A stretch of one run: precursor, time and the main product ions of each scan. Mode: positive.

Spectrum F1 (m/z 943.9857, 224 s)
<peaks>
mz = 943.990, height = 10000
mz = 663.040, height = 922
mz = 868.070, height = 864
mz = 464.984, height = 750
mz = 448.874, height = 706
mz = 631.080, height = 677
mz = 645.010, height = 677
mz = 243.039, height = 605
mz = 341.022, height = 605
mz = 437.147, height = 605
</peaks>

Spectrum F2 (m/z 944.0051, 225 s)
<peaks>
mz = 546.919, height = 10000
mz = 391.083, height = 7978
mz = 501.919, height = 7978
mz = 545.956, height = 7596
mz = 167.068, height = 7343
mz = 839.506, height = 6837
mz = 565.953, height = 6331
mz = 563.127, height = 5191
mz = 649.974, height = 5191
mz = 374.070, height = 4938
</peaks>

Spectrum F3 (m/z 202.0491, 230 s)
<peaks>
mz = 202.045, height = 10000
mz = 99.046, height = 2874
</peaks>

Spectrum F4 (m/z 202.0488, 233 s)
<peaks>
mz = 202.051, height = 10000
mz = 141.011, height = 1976
mz = 188.062, height = 1541
mz = 185.112, height = 1105
mz = 136.003, height = 523
</peaks>

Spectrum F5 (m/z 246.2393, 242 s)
<peaks>
mz = 246.238, height = 10000
mz = 124.087, height = 528
mz = 164.121, height = 519
mz = 80.980, height = 466
mz = 203.039, height = 466
mz = 89.023, height = 457
mz = 169.097, height = 431
mz = 201.097, height = 431
mz = 211.130, height = 431
mz = 228.243, height = 343
</peaks>

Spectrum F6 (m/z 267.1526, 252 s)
<peaks>
mz = 123.108, height = 10000
mz = 167.144, height = 9766
mz = 169.164, height = 8860
mz = 200.011, height = 8178
</peaks>

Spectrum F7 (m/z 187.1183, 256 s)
<peaks>
mz = 187.121, height = 10000
mz = 163.110, height = 2590
mz = 127.074, height = 2322
</peaks>

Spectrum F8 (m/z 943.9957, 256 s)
<peaks>
mz = 943.988, height = 10000
mz = 372.987, height = 969
mz = 233.086, height = 921
mz = 393.024, height = 679
mz = 676.821, height = 614
mz = 637.427, height = 582
mz = 657.840, height = 549
mz = 703.427, height = 549
mz = 365.120, height = 533
mz = 913.309, height = 533
</peaks>

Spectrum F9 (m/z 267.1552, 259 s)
<peaks>
mz = 267.151, height = 10000
mz = 221.134, height = 3018
mz = 133.092, height = 2546
mz = 249.142, height = 2146
mz = 246.072, height = 1927
mz = 220.216, height = 1672
mz = 200.952, height = 1490
mz = 265.252, height = 1382
mz = 207.961, height = 1164
mz = 183.038, height = 728
</peaks>

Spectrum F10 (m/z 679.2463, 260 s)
<peaks>
mz = 365.134, height = 10000
mz = 337.104, height = 5024
mz = 366.138, height = 2361
mz = 338.107, height = 1405
</peaks>

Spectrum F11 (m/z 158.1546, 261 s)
<peaks>
mz = 158.152, height = 10000
mz = 151.974, height = 1225
mz = 102.076, height = 980
mz = 133.188, height = 903
</peaks>

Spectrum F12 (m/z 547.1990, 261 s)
<peaks>
mz = 337.103, height = 10000
mz = 338.106, height = 1882
mz = 233.076, height = 1337
mz = 339.108, height = 429
mz = 407.046, height = 417
</peaks>

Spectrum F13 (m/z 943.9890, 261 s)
<peaks>
mz = 943.983, height = 10000
mz = 337.098, height = 1959
mz = 267.977, height = 1608
mz = 627.964, height = 1312
mz = 453.951, height = 1276
mz = 233.080, height = 869
mz = 653.029, height = 758
mz = 789.710, height = 684
mz = 902.000, height = 684
mz = 545.945, height = 665
</peaks>

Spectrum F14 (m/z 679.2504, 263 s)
<peaks>
mz = 365.134, height = 10000
mz = 337.103, height = 5811
mz = 366.138, height = 2379
mz = 338.105, height = 932
</peaks>

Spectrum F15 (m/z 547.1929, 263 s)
<peaks>
mz = 337.101, height = 10000
mz = 338.107, height = 2290
mz = 233.079, height = 1420
</peaks>

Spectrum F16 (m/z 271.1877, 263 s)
<peaks>
mz = 149.060, height = 10000
mz = 103.072, height = 7527
mz = 233.069, height = 5177
mz = 247.041, height = 4940
mz = 120.930, height = 4353
mz = 251.166, height = 3764
mz = 200.022, height = 2941
</peaks>

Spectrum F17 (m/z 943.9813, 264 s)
<peaks>
mz = 943.993, height = 10000
mz = 663.312, height = 1384
mz = 220.880, height = 1339
mz = 337.120, height = 1317
mz = 424.935, height = 1205
mz = 915.130, height = 1205
mz = 467.199, height = 1161
mz = 662.359, height = 1138
mz = 263.086, height = 1116
mz = 323.046, height = 1049
</peaks>

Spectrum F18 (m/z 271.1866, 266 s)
<peaks>
mz = 271.183, height = 10000
mz = 149.060, height = 2252
mz = 163.072, height = 993
mz = 212.195, height = 905
mz = 253.186, height = 727
mz = 156.987, height = 337
mz = 227.905, height = 337
</peaks>

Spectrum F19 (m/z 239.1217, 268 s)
<peaks>
mz = 163.080, height = 10000
mz = 105.033, height = 5571
mz = 111.119, height = 2532
mz = 163.057, height = 2363
mz = 137.136, height = 1857
mz = 164.077, height = 1603
</peaks>

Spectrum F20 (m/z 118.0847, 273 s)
<peaks>
mz = 118.084, height = 10000
mz = 118.064, height = 1417
</peaks>

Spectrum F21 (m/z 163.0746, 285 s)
<peaks>
mz = 163.074, height = 10000
mz = 105.035, height = 1426
</peaks>

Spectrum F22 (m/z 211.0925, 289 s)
<peaks>
mz = 149.061, height = 10000
mz = 97.102, height = 1415
mz = 105.028, height = 1293
mz = 150.071, height = 1171
mz = 171.096, height = 951
mz = 211.096, height = 903
</peaks>

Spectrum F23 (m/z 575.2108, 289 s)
<peaks>
mz = 365.130, height = 10000
mz = 337.101, height = 8218
mz = 366.126, height = 3032
mz = 261.113, height = 1936
mz = 338.113, height = 1350
mz = 365.073, height = 1083
mz = 233.080, height = 892
mz = 150.065, height = 764
mz = 263.098, height = 701
mz = 281.173, height = 561
</peaks>

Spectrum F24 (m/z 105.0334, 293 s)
<peaks>
mz = 105.034, height = 10000
mz = 105.057, height = 1934
mz = 104.094, height = 635
</peaks>

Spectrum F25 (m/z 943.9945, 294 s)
<peaks>
mz = 943.990, height = 10000
mz = 338.089, height = 1122
mz = 715.088, height = 1082
mz = 524.643, height = 878
mz = 665.386, height = 857
mz = 393.075, height = 816
mz = 486.104, height = 755
mz = 337.101, height = 714
mz = 631.335, height = 714
mz = 424.929, height = 694
</peaks>

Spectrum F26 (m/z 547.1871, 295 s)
<peaks>
mz = 337.103, height = 10000
mz = 338.101, height = 2275
mz = 233.081, height = 1448
mz = 365.138, height = 698
mz = 291.162, height = 603
mz = 234.065, height = 567
</peaks>

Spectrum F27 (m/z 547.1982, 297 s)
<peaks>
mz = 337.102, height = 10000
mz = 338.106, height = 2076
mz = 233.077, height = 1267
</peaks>

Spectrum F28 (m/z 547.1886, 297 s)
<peaks>
mz = 337.104, height = 10000
mz = 338.110, height = 2352
mz = 233.077, height = 1537
mz = 337.034, height = 923
mz = 234.077, height = 738
mz = 233.028, height = 407
</peaks>

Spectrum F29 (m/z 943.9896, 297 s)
<peaks>
mz = 943.991, height = 10000
mz = 685.107, height = 1030
mz = 261.097, height = 845
mz = 337.109, height = 845
mz = 377.150, height = 845
mz = 490.008, height = 828
mz = 902.021, height = 743
mz = 447.031, height = 726
mz = 642.910, height = 726
mz = 628.929, height = 659
</peaks>

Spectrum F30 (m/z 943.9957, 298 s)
<peaks>
mz = 943.993, height = 10000
mz = 337.098, height = 2170
mz = 300.670, height = 1700
mz = 541.011, height = 850
mz = 417.131, height = 806
mz = 747.864, height = 783
mz = 677.740, height = 739
mz = 921.190, height = 739
mz = 366.974, height = 716
mz = 613.466, height = 716
</peaks>

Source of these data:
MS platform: maXis
Run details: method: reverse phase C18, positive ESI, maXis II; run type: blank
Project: Postmortem interval prediction using metabolomics - Soil samples during body decomposition
Repository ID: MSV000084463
